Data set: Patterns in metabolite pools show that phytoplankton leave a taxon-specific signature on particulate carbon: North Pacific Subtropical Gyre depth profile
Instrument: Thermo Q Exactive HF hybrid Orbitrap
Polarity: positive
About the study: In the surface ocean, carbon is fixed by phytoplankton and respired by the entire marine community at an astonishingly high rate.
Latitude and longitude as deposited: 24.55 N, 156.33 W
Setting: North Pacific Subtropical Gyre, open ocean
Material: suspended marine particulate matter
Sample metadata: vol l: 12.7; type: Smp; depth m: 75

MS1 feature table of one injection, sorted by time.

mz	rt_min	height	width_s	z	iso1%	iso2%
181.988	9.89	1.8e5	2	-	-	-
146.980	9.89	1.8e5	2	-	-	-
200.201	9.89	1.7e5	3	1	12	-
111.985	9.89	1.6e5	2	-	-	-
207.018	9.89	1.6e5	2	-	-	-
215.983	9.89	1.5e5	2	-	-	-
195.020	9.89	1.5e5	2	-	-	-
224.012	9.89	1.5e5	2	-	-	-
115.964	9.89	1.2e5	2	-	-	-
186.956	9.89	1.2e5	2	-	-	-
124.041	9.89	1.1e5	2	-	-	-
165.068	9.89	1.0e5	2	-	-	-
113.017	9.89	9.6e4	2	-	-	-
132.035	9.89	9.6e4	2	-	-	-
90.508	9.89	9.4e4	2	-	-	-
197.993	9.89	9.4e4	2	-	-	-
167.982	9.89	9.2e4	2	-	-	-
178.991	9.89	8.5e4	285	-	-	-
194.022	9.89	8.1e4	2	-	-	-
192.062	9.89	7.9e4	2	-	-	-
180.022	9.89	7.0e4	2	-	-	-
174.957	9.89	6.8e4	2	-	-	-
179.014	9.89	6.4e4	2	-	-	-
211.004	9.89	6.4e4	2	-	-	-
130.967	9.89	6.3e4	2	-	-	-
166.991	9.89	6.3e4	2	-	-	-
94.546	9.89	6.1e4	3	-	-	-
111.520	9.89	5.9e4	2	-	-	-
155.988	9.89	5.4e4	4	-	-	-
147.031	9.89	5.2e4	273	-	-	-
130.035	9.89	4.7e4	4	-	-	-
211.988	9.89	4.3e4	4	-	-	-
354.932	9.89	4.2e4	13	-	-	-
195.550	9.89	4.0e4	2	-	-	-
200.989	9.89	3.5e4	1	-	-	-
214.986	9.89	3.5e4	20	-	-	-
127.967	9.89	3.5e4	4	-	-	-
196.550	9.89	3.5e4	4	-	-	-
150.996	9.89	3.3e4	2	-	-	-
197.001	9.89	3.2e4	2	-	-	-
141.047	9.91	1.5e5	2	-	-	-
127.050	9.91	8.6e4	4	-	-	-
431.243	9.91	5.1e4	5	1	26	-
313.180	9.91	3.2e4	4	-	-	-
111.021	9.93	2.4e5	3	-	-	-
127.039	9.95	1.4e5	2	-	-	-
249.185	9.95	3.5e4	4	-	-	-
277.180	9.96	1.9e5	3	1	22	-
295.191	9.96	1.7e5	3	1	17	-
372.275	9.96	9.9e4	3	1	21	-
91.030	9.96	6.1e4	2	-	-	-
349.199	9.96	4.5e4	3	-	-	-
419.243	9.96	3.5e4	3	-	-	-
199.988	9.97	2.5e5	4	-	-	-
274.036	9.98	6.2e4	4	1	15	-
91.030	9.99	6.4e4	2	-	-	-
216.096	9.99	4.5e4	12	-	-	-
111.021	9.99	2.5e5	4	-	-	-
111.021	10.01	2.1e5	2	-	-	-
315.196	10.01	4.1e5	3	1	20	-
91.030	10.01	5.7e4	3	-	-	-
105.045	10.02	4.9e4	126	-	-	-
431.243	10.03	6.3e4	3	1	26	-
291.196	10.03	4.1e4	3	-	-	-
614.412	10.03	3.9e4	5	1	43	-
373.238	10.03	6.4e4	3	1	23	-
455.241	10.03	6.1e4	3	1	30	-
297.646	10.03	5.2e4	3	2	32	-
277.133	10.03	4.7e4	3	2	31	-
123.046	10.03	4.2e4	13	-	-	-
401.233	10.04	2.2e5	3	1	26	-
415.248	10.04	3.2e4	4	1	35	-
149.024	10.06	4.2e5	4	1	7	-
279.159	10.06	1.3e5	3	1	16	-
190.050	10.06	6.3e4	4	-	-	-
167.034	10.06	3.9e4	3	-	-	-
111.021	10.07	2.5e5	6	-	-	-
127.039	10.07	3.8e5	2	-	-	-
109.029	10.07	5.3e4	2	-	-	-
111.044	10.07	4.8e4	2	-	-	-
306.248	10.07	4.7e4	3	-	-	-
145.050	10.08	3.9e4	2	-	-	-
199.988	10.09	2.5e5	4	-	-	-
269.211	10.10	1.7e5	3	1	17	-
155.107	10.10	6.2e4	3	-	-	-
251.201	10.10	5.2e4	3	1	17	-
223.206	10.10	4.4e4	3	-	-	-
211.206	10.10	3.3e4	3	-	-	-
199.988	10.11	2.5e5	4	-	-	-
123.046	10.11	3.7e4	4	-	-	-
255.232	10.13	4.6e4	6	1	20	-
91.030	10.13	5.9e4	4	-	-	-
382.253	10.15	4.0e4	3	-	-	-
398.227	10.15	4.4e4	4	1	25	-
123.046	10.15	3.8e4	6	-	-	-
259.165	10.16	5.7e4	3	-	-	-
111.021	10.17	2.3e5	2	-	-	-
91.030	10.18	5.8e4	2	-	-	-
355.227	10.19	6.2e4	3	1	25	-
450.285	10.19	5.7e4	3	1	26	-
